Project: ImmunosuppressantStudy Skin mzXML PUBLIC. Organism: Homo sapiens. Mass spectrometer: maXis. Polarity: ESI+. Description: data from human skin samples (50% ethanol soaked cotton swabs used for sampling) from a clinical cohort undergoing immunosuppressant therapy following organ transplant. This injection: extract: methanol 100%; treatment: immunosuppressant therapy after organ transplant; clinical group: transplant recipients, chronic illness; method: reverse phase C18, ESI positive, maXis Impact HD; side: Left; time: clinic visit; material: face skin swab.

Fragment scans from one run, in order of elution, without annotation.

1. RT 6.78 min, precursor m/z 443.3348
+ [below 5%]: m/z 441.3306; 441.2026; 427.3562; 324.1876; 247.0316; 237.1502; 227.0607; 184.0676; 123.0843
++ [5-20%]: m/z 369.1846; 313.1496; 311.2068; 310.2754; 308.9590; 239.1763; 195.1077; 97.0645
++++ [above 50% of base peak]: m/z 443.3344

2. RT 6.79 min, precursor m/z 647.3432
++ [5-20%]: m/z 645.3936; 546.3559; 483.2632; 443.2270; 441.3499; 435.3182; 423.3205; 418.2617; 393.2852; 339.2462; 333.1727; 311.2603; 308.1595; 287.1652; 279.1131; 271.2182; 249.1866; 245.1520; 243.1347; 239.0982; 236.1370; 227.1246; 213.1179; 189.1187; 187.1473; 179.0698; 177.1085; 167.1036; 153.0945; 133.0880; 125.0971; 125.0054; 123.0821; 107.0882; 57.0272
++++ [above 50% of base peak]: m/z 647.3397

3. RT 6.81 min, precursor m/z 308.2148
+ [below 5%]: m/z 241.0866; 239.1133; 225.1178; 218.8691; 175.0109; 156.0186; 153.9978; 148.0821; 137.0959; 137.0075; 122.0183; 118.9979
++ [5-20%]: m/z 245.1855; 223.1185; 200.8540; 173.0123; 172.0149; 161.0937; 159.0855; 157.0013; 153.0023; 138.9865; 138.1028; 121.0147
+++ [20-50%]: m/z 155.0188
++++ [above 50% of base peak]: m/z 171.0147

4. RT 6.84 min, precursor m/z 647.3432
+ [below 5%]: m/z 461.2906; 457.2643; 434.3090; 405.2308; 379.1733; 359.2543; 322.1321; 297.1623; 283.1521; 238.1551; 221.1849; 221.1125; 207.1398; 166.0833; 137.1333; 127.1069; 95.0842; 93.0696
++ [5-20%]: m/z 645.3566; 527.3915; 453.3804; 436.3491; 435.3276; 408.2468; 293.1798; 262.1693; 239.1826; 227.1073; 223.1340; 215.1842; 187.1109; 184.0690; 182.1047; 137.0983; 105.1211
++++ [above 50% of base peak]: m/z 647.3428

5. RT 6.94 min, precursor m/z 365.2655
+ [below 5%]: m/z 277.0838
++ [5-20%]: m/z 337.1641; 335.1785; 324.2683; 319.1496; 309.1376; 305.1554; 302.1489; 301.1397; 298.1290; 283.1303; 281.1252; 279.1065; 257.0884; 227.1503; 211.0386; 183.9473; 164.1205; 160.9950; 154.9977; 151.0244; 138.9895; 89.9435
+++ [20-50%]: m/z 299.1288
++++ [above 50% of base peak]: m/z 324.3258

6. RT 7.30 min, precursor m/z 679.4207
++ [5-20%]: m/z 677.3677; 663.4083; 577.2985; 499.8412; 491.2500; 432.3020; 337.2962; 335.2074; 329.2402; 325.1252; 324.1886; 323.1889; 319.2198; 301.2022; 273.2058; 241.1945; 229.1810; 225.1531; 199.1318; 190.1540; 189.1139; 189.0887; 175.1131; 171.0995; 167.1045; 149.0898; 147.1170; 145.1010; 137.1401; 131.0866; 124.0893; 101.0569; 95.0879; 81.0668
+++ [20-50%]: m/z 677.4589
++++ [above 50% of base peak]: m/z 679.4160

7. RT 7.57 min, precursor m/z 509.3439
+ [below 5%]: m/z 451.2710; 446.3327; 445.3332; 358.1227; 323.2767; 315.2808; 314.2719; 313.2737; 312.1878; 266.1416; 253.1078; 231.1214; 213.1163; 202.1211; 201.1629; 198.0802; 196.0679; 195.0988; 195.0662; 175.1104; 157.0798; 139.0757; 134.0906; 121.0294; 107.0470; 103.0750; 97.1026; 97.0614; 93.0676; 89.0609; 85.1019
++ [5-20%]: m/z 507.3351; 506.3560; 197.0798; 142.9366
++++ [above 50% of base peak]: m/z 509.3452

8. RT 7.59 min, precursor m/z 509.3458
+ [below 5%]: m/z 484.3800; 377.1823; 313.2713; 279.1929; 277.1071; 238.1456; 225.0695; 204.1723; 203.1087; 187.1508; 179.1843; 177.0559; 173.1292; 161.0960; 155.1043; 143.0895; 139.1109; 107.0863
++ [5-20%]: m/z 507.3406; 506.3510; 365.1892; 319.2321; 313.2084; 307.1588; 231.1207; 215.9881; 208.1066; 193.1232; 173.0925; 142.9383; 133.0892; 121.1042; 99.0432; 83.0984; 79.0569
++++ [above 50% of base peak]: m/z 509.3455

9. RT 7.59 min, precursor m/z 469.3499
+++ [20-50%]: m/z 466.5396; 466.3214; 453.2188; 395.2899; 351.1770; 297.7974; 247.1161; 192.1834; 189.1257; 145.0975; 141.0980; 119.0808; 111.0767; 95.0886; 89.0590
++++ [above 50% of base peak]: m/z 469.3451; 429.2188; 411.1969; 369.1832; 353.2887; 352.1928; 223.1031; 213.1111; 157.0898; 139.0779; 138.1026; 123.1174; 109.1027; 83.0804

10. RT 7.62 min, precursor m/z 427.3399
+ [below 5%]: m/z 221.1182; 201.1600
++ [5-20%]: m/z 393.3326; 390.2462; 369.2359; 350.0288; 339.3331; 325.3329; 324.3292; 317.2827; 263.1652; 235.1741; 231.1753; 229.1602; 227.1861; 223.1081; 220.8058; 190.0142; 173.0952; 165.1529; 163.1474; 161.1113; 117.0706; 104.0071; 101.0731; 95.0531; 85.0280; 80.9432
++++ [above 50% of base peak]: m/z 427.3377

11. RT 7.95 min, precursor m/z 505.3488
+ [below 5%]: m/z 503.2788; 502.2763; 412.3211; 409.1167; 354.1883; 271.2587; 223.1305; 217.1402; 197.1125; 192.0733; 175.1055; 169.0853; 165.1232; 163.0764; 142.0982; 124.0918; 109.0988; 105.0579
++ [5-20%]: m/z 503.3371; 447.3122; 251.1253; 250.1154; 249.1141; 195.1018; 113.1036; 107.0863
++++ [above 50% of base peak]: m/z 505.3500

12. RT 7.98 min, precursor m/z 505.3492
+ [below 5%]: m/z 503.3719; 502.3604; 459.0895; 393.0571; 351.2788; 327.2833; 293.1313; 293.0712; 249.1086; 232.0729; 223.1366; 205.0816; 194.1379; 193.1221; 167.1147; 158.1302; 129.0520; 123.0792; 113.0593; 109.1009; 95.0824; 81.1101
++ [5-20%]: m/z 172.0179
++++ [above 50% of base peak]: m/z 505.3502

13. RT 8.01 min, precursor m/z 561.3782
++ [5-20%]: m/z 559.3860; 515.4022; 445.2929; 349.2771; 327.3393; 319.2225; 305.1370; 299.3073; 283.1487; 282.2784; 277.1442; 264.1666; 261.1465; 251.0993; 250.1175; 241.0900; 233.1177; 221.1199; 217.1960; 217.1178; 214.1108; 195.1046; 181.0824; 155.1095; 155.0500; 149.1048; 145.1026; 136.1278; 121.0647; 109.1028; 109.0821; 100.1145; 99.0434
+++ [20-50%]: m/z 263.1614; 249.1103
++++ [above 50% of base peak]: m/z 561.3752

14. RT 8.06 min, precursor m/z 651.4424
+ [below 5%]: m/z 648.4607; 470.3630; 464.3443; 397.3394; 311.2964; 239.1280; 235.1167; 226.1133; 225.1143; 213.1135; 205.1980; 199.1330; 197.0760; 195.0624; 189.1153; 183.1010; 173.1095; 167.1084; 113.9904; 107.0490
++ [5-20%]: m/z 505.3571; 491.3315; 477.3499; 463.3369; 395.2015; 263.1674; 249.1079; 227.1248; 211.0917; 195.0847; 187.1508; 184.0719; 175.0947; 95.0832
+++ [20-50%]: m/z 649.4327
++++ [above 50% of base peak]: m/z 651.4424

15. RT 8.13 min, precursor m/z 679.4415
++ [5-20%]: m/z 676.4715; 663.4589; 617.4041; 609.4028; 608.3954; 607.3930; 552.3298; 506.3525; 505.3567; 503.3688; 496.2636; 491.2841; 439.2023; 427.2501; 423.2018; 421.3539; 420.2477; 407.2437; 385.2434; 383.2106; 321.1326; 311.1505; 293.2075; 255.1258; 251.1165; 251.0895; 245.1360; 207.1001; 155.1419; 153.0924; 125.0956; 109.1039
+++ [20-50%]: m/z 551.3268
++++ [above 50% of base peak]: m/z 679.4406; 677.4615; 495.2654

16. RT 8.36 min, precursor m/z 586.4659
+++ [20-50%]: m/z 583.4057; 418.7389; 379.1812; 377.2974; 347.2540; 305.1686; 295.2059; 277.2236; 257.1494; 249.1109; 233.1114; 229.1553; 213.1136; 205.0843; 189.1507; 179.1127; 178.1306; 167.1042; 161.1013; 153.0898; 149.0979; 131.0937; 127.0755; 123.0800; 123.0438; 109.1019; 102.0626
++++ [above 50% of base peak]: m/z 549.4158; 333.1689; 307.1892; 293.1729; 275.1648; 263.1610; 209.1173; 195.0996; 95.0862

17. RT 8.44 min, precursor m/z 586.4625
+++ [20-50%]: m/z 583.4164; 523.2758; 377.3026; 362.1934; 342.3067; 334.1743; 305.1593; 279.1993; 275.1675; 265.0977; 249.1126; 235.1335; 233.1518; 231.1332; 231.1016; 209.1172; 205.1242; 205.0786; 199.0126; 195.1032; 181.0797; 177.0929; 175.1161; 135.1166; 125.0974; 123.0817
++++ [above 50% of base peak]: m/z 333.1711; 331.1492; 307.1903; 293.1759; 229.1604; 183.0986; 167.1077; 153.0898; 149.0974; 111.0418

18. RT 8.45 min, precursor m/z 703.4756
++ [5-20%]: m/z 701.4926; 700.4449; 685.4286; 613.4376; 543.3664; 505.3650; 449.2511; 448.2442; 447.2427; 445.2532; 419.2361; 417.2191; 401.2145; 383.2057; 362.2275; 347.2194; 300.0565; 296.1575; 261.1052; 241.1463; 227.1263; 219.1786; 213.1705; 213.1173; 209.0891; 203.1395; 189.1091; 175.1008; 163.1129; 139.0735; 111.0838; 109.0987; 107.9681; 97.0655
+++ [20-50%]: m/z 249.1113
++++ [above 50% of base peak]: m/z 703.4731

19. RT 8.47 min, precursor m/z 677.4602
+ [below 5%]: m/z 561.4034; 418.2328; 417.2255
++ [5-20%]: m/z 675.4636; 675.4534; 674.4752; 639.4824; 551.3218; 533.3824; 506.3575; 505.3496; 496.2721; 490.3483; 489.3540; 483.3995; 469.3727; 467.3774; 421.2240; 419.2473; 391.2110; 361.2330; 347.2206; 295.1917; 249.1501; 240.0982; 239.0936; 239.0703; 237.0735; 211.0929; 183.1023; 166.1346; 164.0808; 153.0925; 125.0972; 109.1008
++++ [above 50% of base peak]: m/z 677.4611

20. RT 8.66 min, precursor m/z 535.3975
+ [below 5%]: m/z 419.2488; 300.3095; 299.2604; 282.3505; 279.1557; 277.1780; 276.1649; 275.1588; 254.2486; 173.1296; 107.0864
++ [5-20%]: m/z 533.3807; 299.3113; 283.2834
+++ [20-50%]: m/z 281.2955
++++ [above 50% of base peak]: m/z 535.3974; 282.2796

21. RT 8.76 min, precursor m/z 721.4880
+ [below 5%]: m/z 718.5071; 677.4670; 621.4297; 534.3849; 511.4006; 507.3492; 506.3523; 484.3738; 483.3696; 483.3430; 466.2425; 444.2724; 395.3741; 297.1662; 253.1385; 240.1286; 236.0947; 228.1312; 225.1090; 211.1490; 211.0949; 195.1014; 175.1348; 151.1133; 147.1193; 145.1027; 139.1112; 125.0954; 121.1030
++ [5-20%]: m/z 719.5114; 533.3817; 505.3511; 465.2483; 239.1246; 189.1145
++++ [above 50% of base peak]: m/z 721.4873

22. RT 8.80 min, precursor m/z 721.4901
++ [5-20%]: m/z 717.5512; 591.4356; 563.3749; 547.4109; 536.4040; 533.3821; 519.3958; 511.3927; 505.3650; 461.2583; 455.2167; 395.3738; 377.2274; 364.2163; 363.2206; 362.2402; 261.1053; 203.1232; 201.1514; 199.1447; 193.1221; 191.1074; 177.0876; 167.1064; 154.1413; 151.0768; 135.1190; 127.0419; 123.0447; 95.0843; 87.0421
+++ [20-50%]: m/z 719.4996; 718.4963; 677.4507; 227.1301
++++ [above 50% of base peak]: m/z 721.4924

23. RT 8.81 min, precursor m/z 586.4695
++ [5-20%]: m/z 583.4457; 557.3167; 554.4401; 513.3104; 411.3657; 395.3733; 383.3479; 371.2428; 327.3210; 318.1713; 313.2010; 303.1576; 301.1749; 277.1341; 264.1683; 263.1581; 233.1738; 227.1315; 221.1149; 209.1192; 189.1236; 183.0976; 175.1344; 164.1512; 151.1118; 151.0743; 150.0983; 149.0972; 135.0751; 123.1175; 111.0806; 107.0841; 97.0620; 95.0869
+++ [20-50%]: m/z 586.4689
++++ [above 50% of base peak]: m/z 317.1723

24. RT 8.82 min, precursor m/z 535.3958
+ [below 5%]: m/z 533.4011; 533.3633; 533.3113; 532.4901; 532.3293; 519.4920; 517.3383; 477.2845; 379.2003; 336.9383; 310.1095; 299.3040; 283.2829; 281.2951; 280.2697; 279.1614; 277.1786; 269.1435; 268.2722; 263.1603; 255.1222; 254.2450; 248.2414; 235.1263; 221.1937; 219.1990; 195.0946; 193.1178; 137.0563; 135.1211; 133.0848; 109.0629; 105.0680
++ [5-20%]: m/z 532.3733; 282.2774
++++ [above 50% of base peak]: m/z 535.3947

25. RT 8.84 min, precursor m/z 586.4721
++ [5-20%]: m/z 584.4654; 567.3091; 553.4468; 473.3640; 411.2498; 371.2357; 326.2016; 318.1802; 306.1737; 283.2561; 277.3030; 261.1546; 225.0399; 189.1013; 181.1572; 167.0959; 164.1972; 119.0788; 111.0459; 109.0984; 109.0633; 99.0433; 85.0670
+++ [20-50%]: m/z 583.4417; 525.3502; 447.2915; 411.3721; 313.2764; 305.1659; 303.1573; 301.1741; 247.2071; 125.0957; 113.0612
++++ [above 50% of base peak]: m/z 586.4744; 317.1721

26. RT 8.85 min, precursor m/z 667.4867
+++ [20-50%]: m/z 664.4459; 552.3353; 531.3558; 429.2796; 427.2998; 386.2010; 377.2297; 372.2715; 347.2179; 338.7173; 330.0578; 311.2914; 297.1008; 291.1918; 283.2618; 255.2295; 234.1736; 231.2028; 229.1361; 205.1982; 205.1192; 198.0921; 197.0803; 171.1340; 167.1049; 155.1094; 141.0906; 119.0848; 117.0907; 115.1123; 95.0831; 93.0619
++++ [above 50% of base peak]: m/z 665.4869; 385.1932; 359.2242; 173.1565

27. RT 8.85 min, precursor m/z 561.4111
+ [below 5%]: m/z 559.3963; 433.2768; 401.2117; 337.1029; 303.1827; 298.3512; 298.2687; 295.2977; 292.1918; 289.1870; 281.1544; 280.1599; 277.1411; 276.1370; 229.0819; 227.1209; 211.0965; 204.1441; 189.1615; 187.1320; 173.1294; 163.1170; 157.1124; 153.1242; 147.1100; 145.1049; 134.1068; 125.0586; 123.0860; 93.0676; 77.8804
++ [5-20%]: m/z 559.5130; 279.1554; 275.1212; 249.1122
++++ [above 50% of base peak]: m/z 561.4124

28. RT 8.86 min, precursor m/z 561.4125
+ [below 5%]: m/z 559.5148; 559.3871; 558.4987; 554.5796; 546.4774; 473.3425; 471.2997; 461.3616; 422.1852; 391.2701; 306.1817; 280.2524; 279.1577; 277.1430; 275.1228; 269.2968; 269.2655; 250.1119; 249.1092; 236.2107; 235.1223; 233.1508; 219.0989; 213.1762; 193.0791; 181.0501; 179.1419; 167.1166; 149.1340; 146.1046; 129.0360; 123.0469; 109.1008; 100.1099; 93.0686
++++ [above 50% of base peak]: m/z 561.4122

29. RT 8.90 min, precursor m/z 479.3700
+ [below 5%]: m/z 477.3416; 445.2964; 433.3272; 421.2117; 405.2263; 375.2473; 358.8994; 316.2225; 295.1457; 287.1321; 269.1756; 245.0762; 235.1344; 233.0559; 210.0792; 195.9675; 191.0668; 161.0961; 157.0025; 155.0795; 153.1241; 123.0821
++ [5-20%]: m/z 171.1401
++++ [above 50% of base peak]: m/z 479.3699

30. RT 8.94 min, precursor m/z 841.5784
++ [5-20%]: m/z 839.5820; 839.4620; 838.5882; 821.0576; 712.4724; 681.2375; 649.4067; 631.3871; 625.4763; 587.3700; 575.4232; 557.4158; 551.6851; 533.3277; 515.3145; 467.3748; 457.3325; 417.2518; 399.2328; 367.2018; 349.1626; 337.2072; 329.1597; 261.1732; 255.1677; 233.1745; 191.1007; 155.1069; 137.0951
+++ [20-50%]: m/z 841.5776; 458.2625; 175.1334; 157.1213; 117.0908
++++ [above 50% of base peak]: m/z 203.1281; 87.0439
